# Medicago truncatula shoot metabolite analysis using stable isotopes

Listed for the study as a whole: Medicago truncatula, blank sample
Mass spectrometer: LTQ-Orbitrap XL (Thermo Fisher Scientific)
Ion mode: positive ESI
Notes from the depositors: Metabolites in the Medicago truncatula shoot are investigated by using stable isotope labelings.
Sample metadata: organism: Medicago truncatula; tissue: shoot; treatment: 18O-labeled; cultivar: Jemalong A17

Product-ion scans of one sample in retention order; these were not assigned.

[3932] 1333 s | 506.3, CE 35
144.0  74; 165.1  25; 183.2  3; 203.2  3
212.2  6; 271.3  3; 272.9  5; 291.1  6
293.3  2; 294.2  5; 306.1  14; 307.1  3
309.3  10; 327.1  7; 335.7  4; 346.2  4
358.3  3; 373.7  3; 392.8  4; 430.2  3
433.3  3; 443.7  5; 444.3  56; 454.2  3
460.3  3; 461.6  8; 462.4  21; 468.4  4
470.4  4; 474.3  6; 484.9  2; 486.5  7
488.1  100; 488.8  5; 490.3  3; 497.7  7

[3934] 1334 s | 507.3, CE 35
173.2  4; 191.1  4; 192.4  5; 193.1  32
211.1  22; 212.3  25; 213.1  98; 324.9  2
327.2  5; 344.1  3; 345.1  11; 355.0  3
372.4  4; 373.2  11; 374.2  36; 375.0  100
487.1  6; 488.2  3

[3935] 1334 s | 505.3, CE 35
191.2  31; 210.6  9; 211.2  73; 312.9  6
316.3  4; 321.6  5; 325.1  5; 340.2  16
341.2  14; 342.4  10; 343.3  9; 346.9  5
369.2  4; 373.0  79; 379.1  5; 411.2  5
414.3  5; 419.4  13; 424.9  5; 440.1  9
443.4  8; 455.6  5; 459.4  4; 460.2  6
461.3  100; 462.1  4; 463.0  5; 466.3  8
467.9  9; 474.5  8; 476.2  5; 480.2  7
485.1  13; 487.3  43; 488.4  8; 496.4  5

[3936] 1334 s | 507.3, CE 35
144.0  37; 165.0  10; 193.1  32; 194.2  35
212.3  10; 213.1  90; 214.1  100; 255.4  10
311.0  11; 327.4  17; 346.2  15; 375.2  80
376.0  86; 402.1  23; 406.3  15; 407.2  17
436.1  12; 442.1  19; 444.2  9; 446.3  48
447.3  9; 448.6  15; 457.7  10; 462.4  12
463.5  19; 464.4  11; 467.7  12; 476.2  39
477.6  10; 487.5  20; 488.2  28; 489.6  32
490.3  65; 491.8  10; 498.0  24; 499.0  22

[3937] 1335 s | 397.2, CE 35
127.1  3; 129.0  11; 149.0  24; 231.0  16
233.1  5; 249.1  13; 251.0  10; 333.2  3
335.3  4; 337.2  2; 341.0  6; 343.0  2
355.3  3; 359.0  4; 361.0  12; 365.2  6
376.3  3; 377.1  15; 379.0  100; 380.1  2
387.5  3; 388.4  2

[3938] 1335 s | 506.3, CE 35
144.1  100; 165.1  15; 183.2  14; 211.1  9
212.1  14; 273.3  6; 306.1  27; 309.2  14
318.4  5; 327.4  11; 344.3  9; 345.4  9
354.3  7; 359.4  10; 373.2  7; 374.0  14
385.2  5; 398.3  5; 428.1  5; 430.1  6
442.4  9; 444.3  64; 445.4  7; 450.4  12
454.0  8; 460.0  14; 461.3  7; 462.3  42
463.4  9; 470.5  9; 474.3  20; 486.2  23
488.2  99; 489.4  19; 490.7  6; 493.1  5

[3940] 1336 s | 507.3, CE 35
173.3  3; 191.2  4; 192.3  4; 193.2  33
211.1  23; 212.2  20; 213.1  94; 325.0  3
327.4  2; 344.0  2; 345.0  10; 355.0  4
373.2  15; 374.1  28; 375.0  100; 486.4  4
487.1  5; 488.1  2

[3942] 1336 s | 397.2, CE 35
127.0  5; 129.1  7; 149.1  11; 231.0  20
233.2  5; 249.0  15; 251.0  11; 335.3  6
341.1  7; 343.1  2; 359.1  5; 361.2  10
376.4  8; 377.1  16; 379.0  100; 380.4  2

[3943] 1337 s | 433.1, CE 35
255.2  14; 257.2  100; 389.2  3

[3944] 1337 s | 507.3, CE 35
144.2  11; 193.1  31; 194.2  27; 211.2  12
212.5  12; 213.2  72; 214.1  89; 328.3  31
329.2  8; 346.2  20; 351.3  9; 355.5  12
374.7  24; 375.6  79; 376.3  49; 392.3  11
402.3  9; 422.1  8; 445.2  13; 446.4  22
447.4  14; 452.5  19; 462.4  35; 463.2  12
464.3  42; 476.1  52; 477.3  8; 481.7  8
488.1  49; 489.1  20; 490.2  100; 491.6  20
492.5  14; 497.3  21; 498.4  11; 499.2  9

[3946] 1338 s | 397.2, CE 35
127.0  3; 129.1  5; 149.0  8; 231.0  17
233.1  4; 249.0  15; 251.2  8; 335.3  4
341.0  6; 343.0  2; 359.1  4; 360.4  3
361.1  8; 376.3  2; 376.9  16; 378.9  100

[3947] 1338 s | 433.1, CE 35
255.2  12; 257.2  100; 389.2  2

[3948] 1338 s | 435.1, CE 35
257.1  100; 258.2  12; 259.2  8; 391.2  8

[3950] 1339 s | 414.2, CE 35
189.1  3; 301.1  12; 302.2  6; 354.2  3
367.5  3; 368.3  3; 370.3  4; 378.9  7
382.1  3; 394.3  3; 395.5  10; 396.5  34
397.1  100; 398.3  4

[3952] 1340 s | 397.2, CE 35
127.1  4; 129.1  7; 149.0  8; 231.1  22
233.1  4; 248.9  18; 250.9  11; 335.1  5
341.0  6; 343.1  2; 351.2  3; 359.0  7
360.2  3; 361.1  10; 376.1  2; 376.9  21
378.4  21; 379.1  100

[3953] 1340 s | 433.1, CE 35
255.2  14; 257.2  100; 389.3  3

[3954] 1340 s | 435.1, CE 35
257.1  100; 258.2  5; 259.2  7; 391.2  16

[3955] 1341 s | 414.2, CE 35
301.3  9; 302.3  3; 354.4  2; 369.3  3
378.4  3; 379.3  4; 394.3  2; 395.3  8
396.4  23; 397.1  100

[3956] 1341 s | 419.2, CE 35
227.1  6; 333.3  7; 357.4  4; 375.2  100

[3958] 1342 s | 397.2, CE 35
127.1  3; 129.0  5; 149.0  6; 231.0  21
233.1  5; 239.1  2; 249.0  17; 251.1  7
335.2  4; 341.0  6; 343.0  2; 359.0  6
360.4  3; 361.1  10; 376.4  3; 377.0  15
378.4  20; 379.1  100

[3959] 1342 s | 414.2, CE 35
301.2  11; 370.2  4; 379.1  8; 395.4  5
396.4  28; 397.1  100; 405.3  2

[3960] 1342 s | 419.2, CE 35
227.1  5; 333.4  7; 357.3  3; 375.3  100

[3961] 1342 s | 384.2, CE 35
249.0  16; 366.0  14; 366.8  100

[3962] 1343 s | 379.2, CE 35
127.1  14; 129.0  3; 187.0  3; 231.0  36
233.1  21; 239.0  5; 250.9  8; 271.1  3
293.3  5; 297.2  7; 317.2  7; 323.2  7
335.2  100; 341.1  13; 342.3  4; 343.1  6
347.2  4; 359.1  3; 361.0  21; 370.1  2

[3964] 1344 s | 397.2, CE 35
127.1  3; 129.1  5; 148.9  8; 231.0  18
233.2  4; 249.0  13; 251.1  8; 335.2  5
341.1  6; 342.5  3; 359.0  5; 361.0  9
376.9  14; 379.0  100

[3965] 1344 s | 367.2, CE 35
119.1  8; 127.1  4; 144.9  11; 168.1  2
212.1  3; 228.1  4; 230.2  3; 231.1  26
248.4  14; 249.0  100; 250.1  2; 279.2  2
285.3  5; 305.3  2; 306.3  4; 307.2  24
317.0  11; 322.3  4; 323.2  6; 325.1  16
331.0  3; 335.2  21; 347.3  7; 349.1  45
350.3  8; 357.2  3

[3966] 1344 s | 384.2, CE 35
249.1  17; 366.0  12; 366.8  100

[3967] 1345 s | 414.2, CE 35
251.1  2; 293.2  2; 301.2  12; 302.3  2
324.8  2; 367.2  2; 369.2  5; 377.1  2
379.2  4; 393.0  3; 394.2  2; 395.3  7
396.3  20; 397.1  100

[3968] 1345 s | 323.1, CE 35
166.1  3; 184.1  100; 304.9  17

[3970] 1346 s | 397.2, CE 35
127.1  4; 129.1  5; 149.1  8; 231.0  22
233.1  5; 239.1  2; 249.0  14; 250.4  2
251.1  7; 335.1  6; 341.1  8; 343.1  3
352.3  2; 353.1  2; 359.0  7; 360.4  4
361.1  9; 376.8  16; 378.3  23; 379.1  100

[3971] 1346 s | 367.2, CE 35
119.1  7; 127.0  4; 145.0  10; 212.1  2
227.8  3; 230.4  4; 231.1  25; 248.5  10
249.1  100; 285.2  4; 307.2  15; 309.3  2
317.1  4; 321.1  4; 322.0  3; 323.0  8
323.9  3; 325.2  10; 330.8  8; 335.3  14
347.2  8; 349.1  56; 350.5  7; 351.2  3
357.4  6; 358.3  2; 367.2  3

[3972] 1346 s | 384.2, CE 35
249.1  13; 365.3  3; 366.8  100

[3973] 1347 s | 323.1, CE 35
166.1  3; 184.1  100; 304.9  17

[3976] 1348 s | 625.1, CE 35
271.1  36; 272.1  7; 273.2  100; 274.2  13
447.2  9; 448.5  3; 449.2  21; 450.3  5

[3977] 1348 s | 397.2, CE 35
127.1  5; 129.1  4; 149.0  7; 231.0  21
233.0  5; 249.0  11; 250.5  2; 251.1  7
283.3  4; 335.1  5; 337.4  3; 341.1  7
342.7  3; 343.4  2; 352.1  3; 353.2  5
359.1  6; 360.5  3; 361.1  12; 362.1  3
365.2  4; 376.3  3; 377.0  10; 379.0  100
380.3  3; 387.4  2

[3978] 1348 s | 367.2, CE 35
119.1  5; 127.1  8; 145.1  6; 153.3  2
177.1  3; 213.1  3; 227.4  3; 231.0  55
249.0  72; 273.3  3; 276.1  3; 279.2  8
285.3  4; 286.4  3; 307.3  7; 309.3  4
313.1  6; 317.2  4; 320.6  3; 321.2  6
322.4  3; 323.2  3; 325.4  4; 331.0  31
332.5  4; 335.3  18; 336.5  3; 337.1  2
338.7  3; 344.6  3; 347.1  8; 348.3  18
349.0  100; 350.1  7; 350.8  11; 357.6  6

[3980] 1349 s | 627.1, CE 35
271.1  4; 273.2  100; 274.2  25; 275.2  10
449.2  11; 450.2  8; 451.2  10

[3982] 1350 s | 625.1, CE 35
271.1  40; 272.2  6; 273.2  100; 274.3  13
447.2  9; 448.3  3; 449.2  20; 450.2  4

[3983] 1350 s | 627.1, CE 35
271.1  4; 273.2  100; 274.2  14; 275.2  12
449.2  12; 450.2  5; 451.2  13

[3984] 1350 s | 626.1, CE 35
271.2  7; 272.3  9; 273.2  95; 274.1  100
449.2  14; 450.2  34
